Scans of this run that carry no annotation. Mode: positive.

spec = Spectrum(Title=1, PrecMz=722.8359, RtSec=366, mz=[128.959,131.080,173.121,177.118,227.114,272.939,273.242,292.129,295.098,325.218,327.194,355.192,377.303,391.242,414.234,415.238,417.259,419.183,420.187,451.267,553.362,705.475], intensity=[485,505,535,485,525,464,485,495,454,475,717,575,444,505,737,757,999,767,595,444,485,676])

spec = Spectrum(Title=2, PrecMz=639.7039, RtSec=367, mz=[147.114,199.094,207.100,227.102,258.278,261.148,285.142,287.148,303.198,327.192,333.241,334.938,338.241,345.174,370.207,373.238,375.281,389.190,391.199,413.193,427.806,581.334], intensity=[540,608,554,554,594,675,581,661,621,999,621,594,594,567,554,769,743,567,986,554,661,554])

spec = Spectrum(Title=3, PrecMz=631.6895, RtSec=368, mz=[155.104,156.995,158.014,220.929,247.212,285.139,319.077,325.660,327.148,327.194,328.194,349.151,354.263,362.917,408.242,415.238,430.915,435.295,492.849,501.312,586.189,587.225], intensity=[61,70,70,55,72,55,62,51,65,999,391,61,51,65,51,53,76,70,53,51,65,69])

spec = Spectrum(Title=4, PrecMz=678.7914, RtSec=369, mz=[133.079,147.069,218.050,265.225,291.239,302.153,305.173,328.194,344.875,374.242,397.199,399.242,402.284,407.230,409.196,413.258,418.268,431.242,449.266,467.238,530.984,546.802], intensity=[812,593,781,687,609,687,593,999,593,687,687,781,609,609,593,624,687,921,812,687,640,593])

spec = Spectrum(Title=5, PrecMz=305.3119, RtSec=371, mz=[119.083,121.099,131.085,133.063,136.121,149.017,161.091,162.104,163.027,169.067,172.097,175.146,177.123,188.113,207.129,216.147,223.227,227.139,249.144,281.916,303.147,303.193], intensity=[88,80,72,70,66,74,64,80,59,69,104,149,72,94,67,62,75,72,69,90,93,999])

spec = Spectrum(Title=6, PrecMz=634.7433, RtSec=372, mz=[133.091,175.030,189.017,247.196,252.910,289.249,294.941,303.192,305.171,335.124,346.095,349.133,353.269,361.187,389.207,411.158,421.252,430.915,491.279,500.841,617.430,618.426], intensity=[627,531,489,446,468,468,446,999,563,584,531,542,903,457,446,489,457,553,723,584,723,638])

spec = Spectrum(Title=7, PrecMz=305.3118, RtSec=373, mz=[112.082,129.068,149.101,149.131,155.106,167.035,169.103,176.116,187.108,206.128,212.243,220.947,222.951,223.134,233.151,235.065,249.154,257.953,267.152,285.186,303.155,303.192], intensity=[73,57,60,54,60,54,53,65,105,59,58,65,59,136,61,64,94,57,124,57,94,999])

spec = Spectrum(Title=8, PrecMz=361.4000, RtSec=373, mz=[117.071,131.088,135.116,149.107,158.868,179.078,179.096,191.113,195.077,244.956,250.089,263.204,281.185,285.156,300.207,301.142,302.222,303.188,305.152,317.223,343.227,359.215], intensity=[347,508,372,406,372,381,364,338,398,406,432,347,372,398,372,406,491,338,372,347,457,999])

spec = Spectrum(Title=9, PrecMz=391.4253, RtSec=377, mz=[149.054,187.069,189.086,191.139,248.172,249.144,263.159,277.181,287.202,305.170,306.177,313.176,315.191,333.202,334.207,343.189,344.187,345.204,371.217,373.234,374.237,389.228], intensity=[123,177,226,67,188,91,242,55,60,382,68,68,186,145,69,59,159,169,78,454,118,999])

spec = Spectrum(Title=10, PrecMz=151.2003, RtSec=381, mz=[94.064,104.050,120.077,132.003,134.096,134.945,135.102,136.108,137.037], intensity=[163,160,285,183,355,119,999,147,115])

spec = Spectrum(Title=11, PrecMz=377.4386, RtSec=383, mz=[93.080,115.044,127.078,149.027,185.134,193.101,201.126,203.111,215.138,218.135,243.212,261.184,270.205,271.213,299.198,301.203,303.204,318.122,359.252,375.210,375.250,375.390], intensity=[38,41,40,40,42,39,40,42,42,44,62,101,45,46,48,39,53,44,57,47,999,41])

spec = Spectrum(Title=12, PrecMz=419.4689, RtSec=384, mz=[105.072,111.113,121.066,133.065,142.155,145.039,149.020,155.079,181.085,193.085,197.139,247.130,248.138,264.131,303.209,333.137,370.173,370.208,376.242,399.251,400.262,417.260], intensity=[188,128,170,173,140,158,143,128,140,188,167,263,582,140,191,143,146,182,188,313,137,999])

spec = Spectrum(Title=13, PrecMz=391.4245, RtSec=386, mz=[76.940,101.021,117.069,147.045,187.113,207.132,211.104,233.131,237.146,249.143,289.180,291.198,297.180,301.144,313.173,317.208,335.211,373.236,374.237,375.260,389.177,389.232], intensity=[267,272,386,267,361,415,272,317,489,331,277,277,460,297,445,400,292,999,371,440,287,657])

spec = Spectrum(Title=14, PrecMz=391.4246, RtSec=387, mz=[109.105,147.083,149.020,161.062,167.032,181.086,207.101,271.166,287.143,304.937,305.114,315.197,316.199,331.190,337.167,371.224,372.249,373.232,373.277,374.250,389.230,389.257], intensity=[495,465,698,475,475,436,543,756,514,601,475,475,679,456,475,533,456,650,485,446,999,708])

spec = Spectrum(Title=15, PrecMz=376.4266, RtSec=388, mz=[132.903,145.095,150.103,153.086,155.089,164.078,175.106,176.143,185.094,215.178,217.170,221.131,229.116,301.148,311.258,315.163,317.211,333.206,351.166,369.894,373.235,374.234], intensity=[263,310,405,371,391,290,364,270,270,364,351,277,297,283,331,270,277,337,344,290,310,999])

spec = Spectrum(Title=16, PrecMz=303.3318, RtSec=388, mz=[53.990,120.083,121.099,129.988,145.100,149.020,171.079,183.116,189.111,215.114,228.051,231.078,245.084,261.188,263.124,264.174,275.150,289.054,298.145,300.997,301.139,301.209], intensity=[404,294,323,316,352,345,382,352,389,404,441,330,345,301,294,316,323,338,375,301,999,741])

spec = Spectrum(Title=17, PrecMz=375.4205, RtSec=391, mz=[91.055,117.068,119.085,128.060,132.106,137.131,151.099,155.102,157.100,187.110,191.078,192.105,209.154,211.109,220.136,227.031,234.158,247.160,259.176,335.239,372.726,373.234], intensity=[57,53,55,47,50,61,64,50,61,60,53,50,49,52,52,55,49,50,73,51,58,999])

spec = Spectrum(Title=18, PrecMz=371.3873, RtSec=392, mz=[125.095,133.100,135.075,177.123,195.139,215.172,227.139,250.197,251.211,255.127,265.138,269.194,291.196,312.176,322.875,327.193,331.184,340.090,369.236,369.268,369.306,369.385], intensity=[681,711,681,817,620,711,681,666,863,666,620,620,999,787,651,726,847,711,817,635,741,711])

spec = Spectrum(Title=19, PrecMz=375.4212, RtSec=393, mz=[117.066,121.062,161.096,166.132,185.044,187.114,191.103,193.122,201.136,235.134,245.194,275.175,281.204,298.191,299.198,303.104,305.158,318.255,323.144,327.900,331.118,373.234], intensity=[91,72,84,89,83,78,67,74,106,72,94,76,76,67,67,71,89,67,71,93,84,999])

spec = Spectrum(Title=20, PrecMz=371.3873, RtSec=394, mz=[104.059,125.095,129.060,149.089,154.091,159.113,165.129,175.097,179.111,193.125,205.094,252.163,265.253,279.037,289.188,330.142,334.214,342.204,354.379,369.224,369.263,369.378], intensity=[506,654,691,567,506,506,506,691,518,617,654,530,518,555,506,679,518,666,654,925,530,999])

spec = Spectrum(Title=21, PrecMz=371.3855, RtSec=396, mz=[135.004,137.064,143.080,149.023,165.016,189.120,200.082,210.936,239.126,277.218,283.263,291.201,293.204,303.205,313.176,327.198,331.187,331.886,351.210,355.222,369.203,369.277], intensity=[551,689,494,712,482,574,540,701,540,586,425,425,999,459,413,643,505,436,574,402,540,505])

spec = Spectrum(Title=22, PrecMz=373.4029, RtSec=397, mz=[117.072,133.101,145.105,147.077,155.108,165.126,167.067,177.122,186.886,186.924,187.115,215.103,222.009,233.152,261.147,265.178,288.170,315.158,325.211,335.196,371.221,371.255], intensity=[768,524,694,719,731,536,573,548,731,487,597,561,536,597,548,548,524,524,561,500,682,999])

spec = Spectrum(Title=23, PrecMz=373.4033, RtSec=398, mz=[91.056,125.024,137.055,142.082,143.094,149.056,154.064,195.093,203.102,219.105,267.188,271.242,277.175,285.182,289.143,294.192,313.186,315.197,329.173,334.204,371.164,371.221], intensity=[269,263,257,292,339,386,257,274,286,327,269,292,286,368,274,321,280,806,263,315,456,999])

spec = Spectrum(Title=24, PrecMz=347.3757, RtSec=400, mz=[134.957,137.055,180.111,195.101,205.120,219.133,246.158,246.203,247.164,258.175,259.170,260.173,261.178,263.162,273.177,278.148,287.157,289.173,301.175,306.943,330.212,345.238], intensity=[51,75,71,51,98,87,999,75,161,51,55,566,92,84,68,169,93,98,150,63,51,72])

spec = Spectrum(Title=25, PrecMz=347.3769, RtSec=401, mz=[137.056,165.087,180.114,195.097,205.120,206.126,209.112,219.130,221.111,245.152,246.158,247.160,259.163,260.174,261.180,263.161,269.214,278.151,287.162,288.167,301.177,305.176], intensity=[45,81,51,46,161,62,58,58,47,70,999,75,66,137,45,51,55,83,281,87,235,50])

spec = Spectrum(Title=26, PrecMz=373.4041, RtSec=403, mz=[133.062,137.094,146.058,163.112,167.069,169.112,185.130,213.160,239.889,247.120,251.155,277.218,297.206,315.196,325.175,331.188,332.190,343.272,353.212,371.159,371.218,371.259], intensity=[242,238,238,321,238,242,341,296,242,242,238,308,234,341,506,374,300,234,317,259,999,267])

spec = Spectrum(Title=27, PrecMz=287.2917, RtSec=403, mz=[110.009,117.068,119.083,129.077,131.047,131.084,133.101,143.081,145.100,149.098,159.117,161.098,169.101,187.113,187.149,198.122,205.139,211.143,229.157,230.161,247.169,248.165], intensity=[146,253,199,233,152,272,146,211,312,168,233,149,244,371,208,177,174,690,766,272,999,239])

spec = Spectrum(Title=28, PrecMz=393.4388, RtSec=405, mz=[133.087,143.086,162.067,191.103,199.137,213.126,278.190,279.123,286.116,297.234,305.171,315.194,332.187,333.212,344.157,346.038,368.177,373.238,374.248,375.251,377.268,391.243], intensity=[281,265,248,551,335,259,259,270,248,286,999,437,254,357,335,248,275,373,259,383,405,816])

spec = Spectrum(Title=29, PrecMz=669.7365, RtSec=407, mz=[133.066,221.114,221.145,247.130,255.150,260.177,261.141,287.161,301.175,329.204,330.208,331.220,343.231,345.194,346.212,347.219,348.180,348.221,349.179,349.230,375.254,497.147], intensity=[36,41,64,69,39,39,89,79,116,116,61,39,36,51,58,999,39,163,61,63,38,36])

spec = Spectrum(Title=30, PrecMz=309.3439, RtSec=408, mz=[107.087,123.080,135.081,143.068,145.103,149.095,149.131,159.116,163.111,177.127,191.145,201.163,211.148,221.153,229.158,230.161,247.169,248.172,249.148,265.180,266.181,275.201], intensity=[206,286,210,230,312,511,245,271,327,455,379,228,225,293,488,208,999,276,212,332,414,330])

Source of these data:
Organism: Cyanobacteria
Acquired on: maXis
Preparation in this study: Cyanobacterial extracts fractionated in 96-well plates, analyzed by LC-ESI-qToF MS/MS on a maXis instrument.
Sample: method: LC-ESI-qToF MS/MS, maXis
Study: Cyanobacteria
